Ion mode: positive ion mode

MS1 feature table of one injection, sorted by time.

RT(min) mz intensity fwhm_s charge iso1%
16.46 630.588 4.4e1 4 - -
16.46 661.635 3.4e1 4 - -
16.46 102.130 3.1e1 9 - -
16.46 684.625 2.6e1 3 - -
16.46 746.736 2.4e1 6 - -
16.46 789.622 2.4e1 4 - -
16.46 429.322 2.3e1 4 - -
16.46 102.077 2.0e1 3 - -
16.46 557.476 1.9e1 3 - -
16.46 487.360 1.7e1 5 - -
16.46 331.209 1.4e1 6 - -
16.46 393.299 1.3e1 3 - -
16.46 112.518 1.2e1 5 - -
16.46 229.146 1.1e1 3 - -
16.46 635.621 4.3e1 5 - -
16.46 619.605 3.6e1 5 - -
16.46 357.264 3.2e1 4 - -
16.46 509.477 1.7e1 5 - -
16.46 598.644 1.5e1 5 - -
16.46 335.284 1.5e1 4 - -
16.47 648.644 5.7e1 19 - -
16.47 658.628 3.5e1 6 - -
16.47 534.503 3.1e1 4 - -
16.47 628.582 2.8e1 7 - -
16.47 722.698 2.2e1 6 - -
16.47 485.384 1.9e1 7 - -
16.47 105.957 1.7e1 26 - -
16.48 619.593 4.5e1 16 - -
16.48 642.597 3.5e1 7 - -
16.48 547.501 2.9e1 8 - -
16.48 597.612 2.6e1 5 - -
16.48 641.563 2.5e1 6 - -
16.49 550.534 5.6e1 22 - -
16.49 631.605 3.3e1 5 - -
16.49 539.530 3.0e1 6 - -
16.49 651.665 2.9e1 3 - -
16.49 537.518 2.7e1 7 - -
16.49 545.466 2.3e1 6 - -
16.49 112.091 2.1e1 5 - -
16.49 572.426 1.7e1 4 - -
